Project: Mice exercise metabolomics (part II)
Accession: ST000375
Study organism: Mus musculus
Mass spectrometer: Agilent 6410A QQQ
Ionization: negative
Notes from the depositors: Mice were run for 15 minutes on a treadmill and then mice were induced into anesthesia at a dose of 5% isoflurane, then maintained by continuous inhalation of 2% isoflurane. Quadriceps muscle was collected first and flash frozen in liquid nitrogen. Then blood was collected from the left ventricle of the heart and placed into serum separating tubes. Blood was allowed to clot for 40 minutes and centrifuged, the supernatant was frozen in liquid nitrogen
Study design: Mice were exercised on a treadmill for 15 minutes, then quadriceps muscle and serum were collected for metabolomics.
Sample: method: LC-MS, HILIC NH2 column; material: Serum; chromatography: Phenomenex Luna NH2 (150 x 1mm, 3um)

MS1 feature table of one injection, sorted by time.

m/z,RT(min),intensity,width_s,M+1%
365.891,22.97,9.5e2,25,-
329.924,22.97,8.6e2,8,-
441.875,22.97,7.4e2,48,-
268.904,22.97,7.2e2,16,-
214.917,22.99,2.0e3,32,-
248.974,22.99,1.0e3,6,-
372.972,23.01,9.1e2,8,-
272.886,23.02,1.6e3,13,-
276.935,23.02,1.5e3,13,-
198.958,23.02,1.2e3,35,-
380.906,23.02,1.1e3,7,-
476.841,23.02,8.7e2,25,-
143.110,23.02,7.6e2,15,-
299.825,23.04,1.1e3,80,-
395.868,23.04,1.1e3,5,-
199.808,23.04,9.2e2,21,-
211.934,23.04,8.1e2,17,-
339.035,23.04,7.5e2,21,-
115.080,23.04,7.4e2,34,-
473.847,23.06,7.5e2,58,-
171.142,23.06,7.2e2,14,-
260.925,23.07,1.3e3,10,-
432.936,23.07,9.7e2,44,-
116.968,23.07,7.6e2,7,-
209.939,23.09,2.0e3,37,-
297.825,23.09,1.5e3,10,-
331.924,23.09,1.2e3,32,-
310.907,23.11,2.2e3,7,-
199.007,23.11,1.7e3,7,-
398.869,23.11,1.2e3,19,-
211.940,23.11,9.5e2,17,-
294.895,23.11,7.8e2,14,-
156.950,23.12,1.4e3,31,-
372.976,23.12,8.0e2,13,-
248.979,23.14,9.2e2,10,-
578.821,23.14,8.3e2,66,-
433.295,23.14,7.4e2,12,-
352.858,23.16,9.0e2,15,-
578.816,23.17,8.9e2,21,-
297.829,23.19,1.5e3,20,-
160.848,23.19,1.4e3,17,-
329.927,23.19,1.1e3,72,-
534.813,23.19,1.1e3,46,-
116.967,23.19,1.1e3,42,-
194.912,23.19,1.1e3,10,-
208.080,23.19,9.6e2,13,-
338.904,23.21,1.6e3,11,-
276.939,23.21,1.3e3,17,-
197.812,23.22,1.9e3,36,-
214.917,23.22,1.6e3,15,-
380.912,23.22,1.1e3,17,-
156.952,23.24,1.6e3,10,-
354.958,23.24,1.5e3,68,-
331.925,23.24,1.1e3,17,-
199.813,23.24,9.5e2,11,-
143.114,23.24,8.8e2,16,-
191.027,23.24,8.3e2,10,-
283.272,23.26,1.5e3,10,-
274.883,23.26,1.2e3,7,-
193.061,23.26,9.5e2,19,-
209.071,23.27,8.8e2,7,-
441.872,23.27,8.3e2,14,-
260.928,23.29,1.6e3,10,-
332.923,23.29,1.6e3,9,-
155.953,23.29,1.5e3,32,-
285.105,23.29,1.2e3,8,-
370.877,23.29,1.0e3,10,-
293.894,23.29,9.3e2,26,-
186.983,23.29,8.3e2,10,-
176.050,23.31,1.8e3,73,-
253.023,23.31,7.8e2,17,-
209.941,23.32,2.1e3,18,-
197.815,23.32,1.7e3,9,-
199.007,23.32,1.6e3,5,-
442.874,23.32,1.1e3,27,-
248.047,23.32,7.2e2,9,-
259.926,23.34,1.8e3,60,-
332.920,23.39,1.9e3,122,-
191.021,23.39,8.7e2,5,-
211.934,23.39,8.6e2,20,-
160.845,23.41,1.2e3,32,-
196.906,23.41,1.1e3,7,-
199.002,23.42,2.2e3,6,-
487.281,23.42,1.0e3,11,-
390.884,23.42,7.4e2,42,-
489.282,23.42,7.3e2,13,-
283.267,23.44,1.6e3,11,23
476.844,23.44,8.4e2,46,-
534.812,23.46,1.7e3,77,-
156.950,23.46,1.2e3,18,-
157.127,23.46,1.1e3,19,-
248.974,23.46,1.1e3,5,-
412.829,23.46,7.6e2,38,-
313.911,23.47,1.7e3,13,-
186.977,23.47,1.1e3,51,-
339.034,23.47,9.9e2,15,-
432.940,23.51,9.9e2,18,-
209.939,23.52,2.1e3,14,-
272.887,23.52,1.7e3,17,-
397.869,23.52,1.5e3,55,-
196.908,23.52,1.5e3,27,-
352.863,23.52,1.2e3,17,-
230.921,23.52,9.9e2,56,-
329.931,23.52,9.2e2,6,-
248.051,23.52,8.4e2,13,-
293.899,23.52,7.7e2,9,-
370.873,23.54,1.1e3,71,-
162.844,23.56,1.2e3,10,-
177.048,23.56,7.9e2,9,-
199.006,23.57,2.0e3,35,-
198.957,23.57,1.3e3,20,-
274.889,23.57,1.1e3,8,-
366.889,23.59,1.6e3,8,-
256.238,23.59,7.2e2,9,-
297.826,23.61,1.6e3,48,-
283.270,23.62,1.5e3,23,-
379.910,23.62,7.4e2,25,-
318.892,23.64,9.6e2,27,-
209.071,23.64,8.3e2,14,-
177.043,23.64,8.1e2,8,-
96.972,23.64,8.0e2,8,-
332.920,23.66,2.2e3,66,-
456.835,23.66,1.1e3,95,-
194.938,23.66,7.4e2,7,-
116.966,23.67,8.4e2,37,-
398.867,23.69,1.1e3,40,-
274.884,23.71,1.2e3,22,-
310.909,23.72,2.2e3,19,-
156.954,23.72,1.4e3,10,-
274.889,23.72,1.3e3,14,-
191.028,23.72,8.4e2,12,-
325.028,23.72,8.2e2,9,-
294.897,23.72,7.5e2,8,-
257.826,23.74,1.3e3,7,-
395.872,23.74,1.3e3,48,-
287.918,23.76,2.2e3,18,-
197.815,23.76,1.5e3,25,-
475.849,23.77,8.9e2,21,-
214.921,23.79,1.8e3,25,-
260.924,23.79,1.6e3,42,-
186.979,23.79,1.3e3,11,-
329.926,23.79,1.3e3,34,-
442.870,23.79,1.1e3,44,-
352.861,23.79,1.1e3,19,-
293.893,23.79,8.7e2,42,-
212.937,23.79,7.8e2,20,-
366.890,23.82,1.4e3,6,34
272.889,23.84,1.7e3,26,-
439.879,23.84,1.0e3,105,-
331.923,23.86,1.4e3,67,-
257.824,23.86,1.2e3,7,-
191.023,23.86,1.1e3,54,-
299.822,23.87,9.8e2,13,-
380.908,23.89,1.1e3,13,-
372.973,23.89,8.8e2,31,-
500.846,23.89,7.3e2,23,-
313.913,23.91,1.5e3,12,-
248.976,23.91,1.2e3,43,-
255.829,23.91,1.0e3,12,-
96.975,23.91,9.2e2,51,-
473.850,23.91,7.4e2,27,-
395.875,23.92,1.0e3,13,-
397.870,23.94,1.5e3,49,-
157.127,23.94,1.3e3,48,-
370.876,23.94,1.2e3,10,-
96.973,23.94,1.1e3,45,-
318.890,23.94,9.1e2,21,-
194.941,23.94,8.2e2,11,-
259.926,23.96,2.1e3,51,-
518.853,23.96,1.4e3,208,-
487.287,23.99,1.1e3,46,-
356.996,23.99,9.8e2,33,-
441.876,23.99,8.2e2,41,-
209.936,24.01,2.0e3,7,-
219.847,24.01,1.0e3,14,-
432.937,24.02,1.1e3,76,-
880.023,24.02,9.3e2,210,-
500.838,24.02,8.1e2,10,-
287.913,24.04,2.2e3,7,-
261.061,24.04,1.9e3,85,-
257.820,24.04,1.2e3,8,-
248.973,24.04,1.1e3,10,-
958.973,24.06,1.4e3,159,-
160.846,24.06,1.4e3,46,-
352.860,24.06,9.7e2,20,-
395.873,24.07,1.3e3,58,-
248.050,24.07,9.9e2,68,-
578.820,24.09,9.0e2,28,43
339.037,24.11,8.8e2,15,-
143.113,24.11,8.2e2,17,-
287.917,24.14,2.2e3,10,-
366.889,24.14,1.5e3,11,-
194.908,24.14,1.1e3,6,-
329.929,24.14,1.0e3,7,-
366.895,24.16,1.5e3,11,-
276.939,24.16,1.5e3,9,-
255.826,24.16,1.4e3,39,-
290.906,24.16,9.7e2,6,-
214.916,24.17,1.8e3,28,-
398.870,24.17,1.2e3,10,-
219.848,24.17,9.0e2,10,-
318.898,24.21,8.2e2,10,-
211.934,24.21,8.0e2,21,-
199.004,24.22,2.2e3,37,-
439.880,24.22,1.2e3,37,-
310.905,24.24,2.2e3,11,-
398.865,24.24,8.6e2,6,-
143.110,24.24,8.0e2,6,-
248.975,24.26,1.2e3,9,-
186.977,24.26,1.0e3,34,-
256.240,24.26,9.1e2,35,-
290.911,24.26,8.6e2,15,-
253.023,24.26,8.1e2,42,-
209.939,24.29,2.1e3,54,-
230.919,24.29,8.8e2,25,-
475.845,24.31,9.9e2,34,-
115.080,24.31,8.5e2,54,-
356.994,24.31,8.3e2,23,-
272.887,24.32,1.4e3,16,-
199.808,24.32,9.1e2,25,-
261.063,24.34,1.6e3,24,-
285.106,24.34,1.5e3,9,-
162.843,24.34,1.3e3,51,-
116.970,24.34,9.7e2,17,-
352.866,24.34,9.2e2,15,-
705.995,24.36,8.1e2,56,-
173.084,24.36,7.4e2,7,-
155.950,24.37,1.7e3,86,-
214.919,24.37,1.6e3,9,-
366.893,24.37,1.5e3,16,-
456.831,24.37,1.1e3,17,-
329.923,24.37,1.0e3,10,-
370.872,24.37,1.0e3,25,-
174.062,24.37,8.4e2,84,-
380.914,24.37,8.3e2,7,-
489.280,24.37,7.5e2,72,-
209.070,24.39,1.0e3,42,-
311.913,24.41,1.9e3,96,-
297.831,24.41,1.3e3,9,-
365.900,24.41,8.2e2,16,-
477.272,24.41,7.2e2,24,-
398.870,24.42,9.5e2,8,-
441.877,24.42,8.1e2,21,-
191.028,24.42,7.5e2,8,-
354.959,24.46,1.8e3,65,-
283.268,24.46,1.6e3,37,-
414.886,24.46,1.3e3,90,-
194.941,24.46,9.1e2,13,-
212.935,24.46,7.6e2,16,-
331.932,24.47,1.0e3,11,-
806.991,24.47,9.1e2,121,-
487.291,24.47,8.2e2,30,-
156.950,24.49,1.6e3,51,-
197.812,24.51,1.6e3,32,-
325.023,24.51,1.3e3,92,-
230.925,24.51,8.0e2,15,-
412.830,24.51,7.8e2,30,-
260.924,24.54,1.4e3,14,-
196.909,24.54,1.4e3,56,-
380.910,24.54,1.2e3,38,-
274.885,24.54,1.1e3,26,-
352.861,24.54,1.0e3,127,-
372.973,24.54,7.8e2,10,-
313.911,24.56,1.9e3,40,-
276.936,24.56,1.5e3,61,-
325.029,24.56,9.7e2,13,-
440.877,24.57,2.1e3,112,-
476.843,24.57,7.9e2,52,-
160.850,24.59,1.3e3,21,-
370.876,24.61,1.0e3,14,-
456.836,24.61,9.7e2,63,-
476.850,24.61,8.5e2,15,-
299.830,24.61,7.9e2,9,-
186.979,24.64,1.1e3,26,-
276.936,24.67,1.5e3,16,-
329.929,24.71,1.2e3,31,-
248.978,24.71,1.1e3,26,-
475.851,24.72,9.1e2,20,-
199.813,24.72,8.4e2,26,-
365.037,24.72,7.8e2,3,-
294.892,24.74,8.2e2,13,-
196.908,24.76,1.4e3,11,-
503.281,24.76,9.1e2,18,-
285.053,24.76,8.2e2,12,-
134.900,24.76,7.7e2,17,-
332.920,24.77,2.3e3,61,-
325.025,24.77,1.1e3,11,-
119.035,24.79,2.1e3,73,-
156.948,24.79,1.5e3,15,-
255.825,24.79,1.1e3,15,-
366.891,24.81,1.5e3,32,-
174.062,24.82,8.1e2,7,-
209.069,24.82,8.0e2,13,-
354.961,24.84,1.6e3,45,-
534.813,24.84,1.4e3,106,46
299.824,24.84,1.0e3,15,-
116.970,24.84,1.0e3,13,-
475.846,24.84,9.3e2,97,-
199.006,24.87,2.2e3,14,-
293.898,24.87,9.9e2,31,-
194.937,24.87,8.0e2,9,-
177.045,24.89,1.0e3,68,-
290.908,24.89,8.8e2,15,-
365.893,24.89,8.5e2,40,-
195.818,24.92,1.1e3,23,-
253.026,24.92,8.9e2,21,-
335.904,24.94,2.2e3,11,-
395.871,24.94,1.3e3,47,-
230.921,24.94,1.0e3,18,-
578.820,24.94,8.9e2,75,-
339.038,24.96,8.3e2,7,-
441.878,24.96,8.2e2,46,-
214.921,24.97,1.7e3,7,-
261.061,24.97,1.7e3,47,-
260.926,24.97,1.5e3,21,-
116.966,24.97,1.0e3,44,-
500.841,24.97,7.9e2,76,-
96.976,24.97,7.7e2,8,-
196.908,24.99,1.5e3,12,-
325.025,24.99,1.0e3,21,-
212.936,24.99,7.8e2,5,-
173.083,24.99,7.8e2,10,-
287.916,25.01,2.3e3,18,-
331.923,25.01,1.6e3,45,-
162.845,25.01,1.1e3,6,-
290.914,25.01,8.5e2,12,-
329.930,25.02,9.5e2,12,-
248.051,25.02,8.9e2,30,-
318.896,25.02,8.3e2,9,-
186.979,25.04,1.3e3,10,-
152.944,25.04,7.4e2,25,-
372.972,25.06,7.5e2,23,-
197.812,25.09,1.7e3,64,-
276.936,25.09,1.5e3,17,-
162.841,25.09,1.1e3,8,-
285.055,25.09,9.6e2,28,-
156.948,25.11,1.3e3,7,-
171.142,25.11,7.8e2,34,-
191.022,25.14,8.4e2,12,-
259.926,25.16,2.0e3,74,-
440.872,25.16,1.7e3,8,-
274.883,25.16,1.4e3,9,-
248.976,25.16,1.3e3,34,-
157.127,25.16,1.3e3,61,-
249.042,25.17,2.3e3,42,-
230.920,25.17,1.1e3,47,-
214.916,25.19,1.6e3,12,-
290.906,25.19,9.1e2,8,-
193.058,25.22,1.2e3,30,-
318.891,25.22,1.1e3,34,-
219.849,25.22,8.3e2,40,-
329.925,25.24,1.3e3,27,-
209.072,25.24,9.1e2,11,-
173.080,25.24,8.2e2,29,-
253.026,25.24,7.9e2,10,-
442.873,25.26,1.2e3,123,-
370.876,25.26,7.3e2,6,-
297.827,25.27,1.4e3,69,-
257.824,25.27,1.3e3,89,-
155.951,25.31,1.9e3,34,-
272.887,25.31,1.7e3,32,-
177.044,25.31,1.2e3,11,-
194.909,25.31,1.1e3,18,-
209.069,25.31,9.2e2,17,-
199.809,25.31,9.0e2,19,-
276.939,25.32,1.6e3,7,-
412.828,25.32,8.7e2,54,-
315.908,25.32,7.8e2,7,-
260.922,25.34,1.4e3,18,-
487.284,25.36,9.6e2,53,-
293.894,25.36,9.5e2,51,-
174.064,25.36,8.3e2,61,-
261.063,25.37,1.8e3,16,-
156.950,25.39,1.8e3,65,-
115.082,25.39,7.3e2,72,-
432.936,25.42,8.4e2,83,-
518.852,25.44,1.3e3,78,-
198.958,25.44,1.1e3,70,-
290.911,25.44,9.1e2,20,-
134.900,25.44,7.9e2,19,-
199.004,25.46,2.2e3,43,-
967.003,25.46,2.0e3,382,-
285.104,25.46,1.7e3,55,-
299.823,25.47,1.2e3,77,-
370.873,25.47,1.2e3,83,-
518.856,25.47,1.0e3,33,-
350.863,25.47,9.5e2,21,-
177.043,25.47,8.0e2,7,-
255.827,25.49,1.3e3,54,-
414.882,25.49,1.2e3,23,-
119.034,25.51,2.1e3,60,-
297.829,25.52,1.4e3,12,-
285.053,25.54,7.9e2,16,-
256.241,25.54,7.4e2,10,-
208.076,25.57,1.3e3,110,-
248.047,25.57,1.0e3,8,-
209.070,25.57,9.3e2,20,-
294.891,25.57,7.8e2,17,-
297.826,25.59,1.3e3,13,-
329.927,25.61,1.0e3,19,-
